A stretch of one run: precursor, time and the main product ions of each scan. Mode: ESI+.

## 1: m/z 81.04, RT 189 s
```
- 54.0343 <100>
- 53.9978 <38>
```

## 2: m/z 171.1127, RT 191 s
```
- 125.1076 <100>
- 171.1131 <74>
- 72.0445 <28>
- 89.0706 <12>
- 57.0574 <10>
- 84.0810 <8>
- 55.0547 <8>
- 108.0805 <8>
- 112.0758 <4>
- 83.0858 <3>
- 126.0916 <3>
```

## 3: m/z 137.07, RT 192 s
```
- 137.0713 <100>
- 94.0647 <33>
- 110.0597 <10>
- 50.0373 <4>
```

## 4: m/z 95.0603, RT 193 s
```
- 53.9978 <100>
- 54.0343 <74>
- 95.0601 <28>
- 68.0497 <4>
```

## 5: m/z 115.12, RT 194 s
```
- 72.0806 <100>
- 74.0965 <33>
- 55.0543 <32>
- 115.1222 <21>
- 57.0574 <5>
```

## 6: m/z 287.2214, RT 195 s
```
- 111.1164 <100>
- 69.0699 <83>
- 55.0547 <10>
- 53.0027 <6>
- 62.9450 <5>
- 53.9913 <5>
- 51.9642 <5>
```

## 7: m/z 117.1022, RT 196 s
```
- 74.0966 <100>
- 72.0446 <67>
- 100.0756 <56>
- 117.1016 <11>
- 100.9290 <6>
- 101.9776 <6>
- 55.9159 <6>
```

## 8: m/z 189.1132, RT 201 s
```
- 107.0605 <100>
- 189.1135 <60>
- 66.0343 <45>
- 148.0869 <40>
- 179.8869 <6>
- 123.9637 <6>
- 97.1012 <5>
- 57.9407 <5>
```

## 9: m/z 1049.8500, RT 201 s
```
- 143.0164 <100>
- 89.0055 <29>
- 145.0113 <29>
- 144.0196 <23>
- 329.2132 <13>
- 115.0216 <13>
- 330.2194 <13>
- 91.0018 <11>
- 331.2103 <11>
- 161.0267 <8>
- 73.0284 <5>
- 104.9999 <4>
- 146.0153 <4>
- 117.0175 <4>
- 332.2142 <3>
```

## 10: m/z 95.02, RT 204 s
```
- 53.9978 <100>
- 54.0343 <68>
- 67.0289 <3>
```

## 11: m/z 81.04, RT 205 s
```
- 54.0343 <100>
- 53.9977 <36>
- 59.9355 <2>
```

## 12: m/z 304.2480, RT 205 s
```
- 111.1164 <100>
- 69.0700 <72>
- 199.1682 <14>
- 55.0544 <10>
- 53.0027 <6>
- 91.0544 <3>
- 83.0852 <3>
```

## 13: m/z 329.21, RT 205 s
```
- 55.0181 <100>
- 98.9840 <79>
- 143.0163 <41>
- 89.0056 <36>
- 115.0216 <18>
- 282.8120 <17>
- 191.8785 <9>
- 85.0711 <4>
- 248.0687 <4>
```

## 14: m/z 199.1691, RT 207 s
```
- 69.0701 <100>
- 111.1165 <67>
- 55.0545 <14>
- 53.0024 <10>
- 158.1532 <7>
- 83.0852 <3>
- 74.0965 <3>
- 67.0545 <2>
```

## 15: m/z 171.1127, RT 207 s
```
- 125.1076 <100>
- 171.1133 <73>
- 72.0446 <36>
- 89.0708 <13>
- 55.0547 <12>
- 57.0574 <12>
- 84.0811 <10>
- 108.0806 <5>
- 154.0869 <4>
- 83.0852 <4>
```

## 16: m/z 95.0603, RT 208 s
```
- 53.9978 <100>
- 54.0343 <72>
- 95.0601 <14>
- 67.0295 <2>
```

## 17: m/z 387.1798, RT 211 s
```
- 105.0702 <100>
- 119.0497 <78>
- 91.0543 <41>
- 79.0544 <12>
- 93.0701 <11>
- 65.0389 <10>
- 95.0495 <9>
- 53.0391 <8>
- 121.0646 <8>
- 103.0546 <7>
- 106.0734 <5>
- 69.0335 <5>
- 67.0544 <5>
- 113.0602 <4>
```

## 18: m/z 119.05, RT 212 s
```
- 91.0546 <100>
- 119.0486 <39>
- 65.0387 <24>
```

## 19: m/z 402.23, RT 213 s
```
- 119.0486 <100>
- 91.0544 <23>
- 237.1121 <12>
- 65.0387 <3>
- 109.0646 <2>
- 105.0703 <2>
```

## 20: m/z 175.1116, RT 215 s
```
- 119.0497 <100>
- 91.0543 <54>
- 175.1117 <41>
- 131.0859 <15>
- 65.0387 <12>
- 105.0703 <8>
- 67.0544 <3>
```

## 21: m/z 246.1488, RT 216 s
```
- 111.0443 <100>
- 94.0650 <28>
- 204.1026 <19>
- 146.0605 <17>
- 246.1491 <17>
- 186.0919 <15>
- 158.0966 <8>
- 53.0390 <2>
```

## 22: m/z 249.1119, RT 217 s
```
- 119.0496 <100>
- 91.0543 <52>
- 95.0494 <49>
- 65.0387 <12>
- 69.0335 <12>
- 113.0591 <11>
- 249.1133 <8>
- 67.0545 <7>
- 83.0493 <7>
- 161.0968 <7>
- 105.0693 <4>
- 81.9667 <3>
- 57.0578 <3>
- 85.0287 <3>
- 85.1217 <3>
```

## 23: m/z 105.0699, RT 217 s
```
- 105.0701 <100>
- 79.0545 <34>
- 103.0545 <28>
- 53.0390 <19>
- 95.9489 <4>
```

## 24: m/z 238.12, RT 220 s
```
- 191.8783 <100>
- 214.8947 <54>
- 64.9276 <44>
- 120.0528 <35>
- 119.0486 <23>
- 92.0572 <10>
- 91.0544 <10>
- 173.8683 <5>
- 65.0387 <4>
```

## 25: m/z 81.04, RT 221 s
```
- 54.0343 <100>
- 53.9978 <47>
- 53.0166 <3>
```

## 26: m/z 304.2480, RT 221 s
```
- 111.1165 <100>
- 69.0701 <67>
- 199.1685 <12>
- 55.0545 <9>
- 53.0025 <6>
- 83.0852 <3>
```

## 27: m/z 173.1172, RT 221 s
```
- 113.0603 <100>
- 85.0652 <88>
- 67.0546 <51>
- 71.0493 <13>
- 95.0487 <7>
- 57.0701 <5>
- 53.0024 <5>
- 105.0703 <4>
- 130.1601 <3>
- 118.0119 <3>
- 165.0026 <3>
- 65.0387 <3>
```

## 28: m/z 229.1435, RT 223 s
```
- 83.0493 <100>
- 55.0544 <18>
- 141.0909 <18>
- 151.0746 <9>
- 95.0856 <9>
- 113.0591 <8>
- 113.0237 <5>
- 67.0544 <5>
- 70.0650 <4>
- 103.0387 <4>
```

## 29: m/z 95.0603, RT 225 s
```
- 53.9978 <100>
- 54.0343 <64>
- 95.0602 <20>
- 67.0544 <4>
- 68.0491 <2>
- 55.0419 <2>
- 65.0387 <2>
```

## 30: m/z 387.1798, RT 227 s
```
- 105.0702 <100>
- 119.0497 <16>
- 91.0544 <12>
- 79.0539 <11>
- 121.0647 <11>
- 93.0700 <10>
- 103.0546 <8>
- 53.0391 <7>
- 69.0336 <6>
- 65.0387 <3>
- 95.0488 <3>
```

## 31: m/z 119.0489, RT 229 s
```
- 91.0544 <100>
- 119.0486 <46>
- 65.0388 <36>
- 109.0645 <5>
- 117.0703 <4>
- 67.0544 <3>
- 70.0850 <2>
- 92.1092 <2>
```

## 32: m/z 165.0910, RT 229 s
```
- 147.0801 <100>
- 123.0807 <69>
- 91.0545 <65>
- 165.0904 <64>
- 119.0856 <51>
- 105.0700 <36>
- 107.0604 <30>
- 148.0870 <24>
- 117.0703 <11>
- 79.0538 <11>
- 66.0340 <11>
- 95.0856 <9>
- 124.0868 <9>
- 67.0539 <9>
- 137.0960 <8>
- 83.0607 <8>
- 137.1066 <6>
- 109.1013 <6>
- 93.0692 <6>
- 104.0621 <5>
- 59.0856 <5>
- 64.0969 <4>
```

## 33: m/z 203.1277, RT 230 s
```
- 111.0442 <100>
- 101.0599 <65>
- 59.0494 <17>
- 87.0442 <15>
- 185.1173 <12>
- 57.0701 <5>
- 158.1550 <4>
- 129.0544 <4>
- 83.0492 <4>
- 91.0544 <4>
- 190.2229 <3>
- 142.0770 <2>
- 102.0920 <2>
- 55.0543 <2>
- 62.9630 <2>
```

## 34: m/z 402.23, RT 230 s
```
- 119.0486 <100>
- 91.0544 <22>
- 237.1124 <10>
- 65.0387 <5>
- 83.0492 <4>
- 137.0594 <4>
- 109.0645 <2>
- 67.0544 <2>
```

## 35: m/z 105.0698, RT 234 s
```
- 105.0703 <100>
- 79.0540 <27>
- 53.0389 <13>
- 103.0546 <13>
```

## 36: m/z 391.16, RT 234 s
```
- 203.0442 <100>
- 165.0706 <85>
- 166.0772 <67>
- 149.0229 <17>
- 167.0805 <4>
- 201.0455 <4>
- 202.0496 <4>
```

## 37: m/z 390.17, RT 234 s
```
- 202.0493 <100>
- 166.0744 <90>
- 167.0804 <63>
- 201.0480 <60>
- 165.0706 <54>
- 105.0703 <8>
- 106.0734 <3>
- 119.0486 <3>
```

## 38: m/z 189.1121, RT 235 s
```
- 111.0442 <100>
- 101.0598 <54>
- 107.0604 <28>
- 189.1126 <20>
- 59.0496 <18>
- 87.0442 <15>
- 66.0340 <14>
- 171.1006 <13>
- 148.0870 <10>
- 129.0906 <4>
- 105.0703 <3>
- 119.0486 <3>
- 83.0492 <3>
- 129.0544 <3>
- 55.0547 <2>
- 73.0650 <2>
- 91.0544 <2>
- 64.9274 <2>
- 143.0863 <2>
```

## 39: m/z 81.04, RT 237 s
```
- 54.0344 <100>
- 53.9979 <34>
```

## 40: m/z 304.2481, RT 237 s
```
- 111.1165 <100>
- 69.0701 <77>
- 199.1687 <15>
- 55.0544 <11>
- 53.0023 <5>
- 201.0563 <4>
- 115.0543 <4>
- 83.0852 <3>
- 71.0492 <3>
```

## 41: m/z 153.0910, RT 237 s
```
- 111.0808 <100>
- 93.0701 <29>
- 91.0544 <14>
- 153.0921 <12>
- 95.0496 <12>
- 53.0390 <6>
- 55.0547 <5>
- 67.0545 <3>
```

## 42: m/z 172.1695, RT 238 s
```
- 172.1694 <100>
- 116.1069 <22>
- 130.1589 <19>
- 60.0445 <19>
- 57.0703 <8>
- 53.0023 <2>
- 74.0965 <2>
- 72.0736 <1>
- 105.0121 <1>
- 76.9104 <1>
- 89.0063 <1>
- 65.9745 <1>
```

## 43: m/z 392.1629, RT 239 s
```
- 204.0473 <100>
- 166.0747 <99>
- 167.0804 <73>
- 203.0445 <66>
- 165.0707 <56>
- 150.0255 <2>
```

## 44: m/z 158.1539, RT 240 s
```
- 158.1532 <100>
- 102.0912 <25>
- 57.0703 <17>
- 53.0023 <2>
- 121.9515 <1>
```

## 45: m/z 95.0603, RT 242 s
```
- 53.9978 <100>
- 54.0343 <71>
- 95.0600 <18>
- 67.0539 <3>
- 68.0497 <2>
```

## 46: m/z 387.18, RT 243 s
```
- 105.0703 <100>
- 119.0486 <18>
- 91.0544 <13>
- 79.0539 <11>
- 121.0647 <11>
- 93.0701 <9>
- 103.0546 <8>
- 53.0391 <8>
- 69.0337 <5>
- 65.0389 <3>
- 95.0488 <2>
```

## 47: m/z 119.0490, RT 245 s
```
- 91.0543 <100>
- 65.0387 <40>
- 119.0487 <40>
- 109.0646 <8>
- 94.0417 <7>
- 106.0382 <7>
```

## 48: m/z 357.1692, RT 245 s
```
- 119.0488 <100>
- 91.0545 <27>
- 65.0388 <10>
- 137.0595 <3>
- 105.0693 <2>
```

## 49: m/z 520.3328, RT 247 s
```
- 89.0597 <100>
- 133.0860 <88>
- 177.1115 <29>
- 59.0666 <4>
```

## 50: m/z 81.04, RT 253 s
```
- 54.0343 <100>
- 53.9979 <33>
```

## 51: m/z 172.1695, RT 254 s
```
- 172.1694 <100>
- 116.1069 <22>
- 60.0445 <19>
- 130.1587 <16>
- 57.0702 <9>
- 67.0542 <7>
- 109.1013 <4>
- 55.0543 <3>
- 74.0965 <2>
- 62.9289 <1>
- 107.9506 <1>
- 53.0023 <1>
- 126.1105 <1>
- 89.9398 <1>
- 128.8752 <1>
- 112.0747 <1>
- 114.0773 <1>
- 70.1039 <1>
```

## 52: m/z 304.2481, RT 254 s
```
- 111.1164 <100>
- 69.0700 <82>
- 55.0547 <14>
- 199.1684 <14>
- 53.0025 <6>
- 83.0852 <4>
- 71.0492 <3>
```

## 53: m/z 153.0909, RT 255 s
```
- 111.0808 <100>
- 93.0701 <22>
- 153.0903 <20>
- 91.0544 <10>
- 95.0496 <7>
- 53.0389 <5>
- 110.0598 <5>
- 55.0543 <5>
- 98.0630 <4>
```

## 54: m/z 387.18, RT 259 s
```
- 105.0703 <100>
- 119.0486 <19>
- 91.0543 <16>
- 79.0540 <11>
- 121.0645 <10>
- 93.0701 <9>
- 103.0539 <9>
- 53.0391 <7>
- 69.0335 <5>
- 133.1005 <5>
- 65.0387 <4>
- 175.1473 <3>
```

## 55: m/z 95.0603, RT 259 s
```
- 53.9979 <100>
- 54.0343 <61>
- 95.0603 <21>
- 68.0491 <3>
- 67.0544 <2>
```

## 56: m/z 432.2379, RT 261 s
```
- 105.0702 <100>
- 119.0497 <63>
- 89.0595 <31>
- 93.0701 <25>
- 133.0860 <24>
- 121.0648 <22>
- 91.0544 <19>
- 69.0335 <8>
- 113.0602 <6>
- 267.1259 <6>
- 95.0496 <6>
- 79.0546 <5>
- 177.1116 <4>
- 57.0337 <4>
- 203.1795 <4>
- 138.9197 <4>
- 85.0287 <4>
- 81.0337 <4>
```

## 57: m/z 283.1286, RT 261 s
```
- 109.0647 <100>
- 84.0446 <39>
- 130.0502 <33>
- 137.0594 <31>
- 154.0868 <11>
- 129.0656 <8>
- 94.0417 <4>
- 147.0753 <4>
- 91.0544 <3>
- 81.0697 <2>
- 83.0601 <2>
- 217.1961 <2>
```

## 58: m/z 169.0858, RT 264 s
```
- 111.0441 <100>
- 169.0848 <62>
- 127.0749 <57>
- 109.0644 <50>
- 123.0805 <42>
- 69.0335 <33>
- 81.0695 <19>
- 151.0747 <17>
- 99.0803 <17>
- 79.0545 <9>
- 85.0651 <8>
- 83.0492 <5>
- 100.0755 <5>
- 67.0544 <4>
- 128.1071 <4>
- 151.1118 <3>
- 107.0857 <3>
- 86.0968 <3>
- 53.0389 <3>
- 123.1157 <2>
- 105.0703 <2>
- 91.0544 <2>
```

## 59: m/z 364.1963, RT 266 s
```
- 107.0856 <100>
- 135.1168 <98>
- 153.1278 <79>
- 93.0700 <72>
- 95.0855 <37>
- 91.0545 <33>
- 141.0177 <32>
- 85.0287 <19>
- 67.0544 <17>
- 105.0699 <15>
- 95.0126 <14>
- 79.0540 <14>
- 81.0699 <13>
- 53.0389 <11>
- 73.0283 <8>
- 55.0543 <7>
- 131.0334 <7>
- 109.1013 <4>
- 311.1491 <4>
- 69.0700 <3>
- 171.1391 <3>
- 53.0027 <3>
```

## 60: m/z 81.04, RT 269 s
```
- 54.0343 <100>
- 53.9979 <43>
- 79.0538 <3>
```

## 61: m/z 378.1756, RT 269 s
```
- 167.1067 <100>
- 121.1012 <56>
- 93.0700 <44>
- 185.1170 <33>
- 79.0545 <23>
- 81.0696 <21>
- 95.0856 <18>
- 139.1123 <12>
- 91.0542 <11>
- 67.0545 <9>
- 149.0955 <8>
- 69.0700 <7>
- 185.0814 <6>
- 53.0389 <6>
- 85.0286 <6>
- 107.0856 <6>
- 105.0703 <6>
- 129.0182 <5>
- 141.0179 <5>
- 55.0547 <5>
- 111.0443 <4>
- 57.0337 <3>
```

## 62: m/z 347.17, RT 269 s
```
- 107.0856 <100>
- 135.1168 <93>
- 153.1278 <77>
- 93.0700 <63>
- 91.0544 <45>
- 95.0855 <41>
- 141.0178 <36>
- 95.0127 <22>
- 67.0545 <17>
- 85.0287 <16>
- 81.0698 <15>
- 79.0544 <14>
- 105.0704 <13>
- 53.0390 <11>
- 69.0700 <7>
- 55.0547 <7>
- 133.1019 <7>
- 311.1490 <6>
- 159.0282 <6>
- 171.1390 <6>
- 73.0283 <5>
- 109.1012 <5>
```

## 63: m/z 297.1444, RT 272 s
```
- 84.0809 <100>
- 150.0912 <92>
- 255.1346 <73>
- 134.0962 <53>
- 192.1026 <45>
- 175.1230 <25>
- 93.0700 <25>
- 237.1233 <23>
- 91.0543 <21>
- 94.0649 <13>
- 146.0972 <13>
- 79.0545 <12>
- 67.0544 <12>
- 297.1425 <12>
- 123.0794 <12>
- 148.1125 <11>
- 122.0600 <10>
- 239.1378 <10>
- 82.0653 <10>
- 279.1576 <10>
- 219.1121 <10>
- 81.0696 <9>
```

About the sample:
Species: Homo sapiens
Instrument: Q Exactive
Extract: chloroform/methanol/water (1:3:1)
Clinical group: resistant hypertension patients
Method: pHILIC, Q Exactive, positive mode MS/MS
Material: urine
Smoking: NonSmoker
Data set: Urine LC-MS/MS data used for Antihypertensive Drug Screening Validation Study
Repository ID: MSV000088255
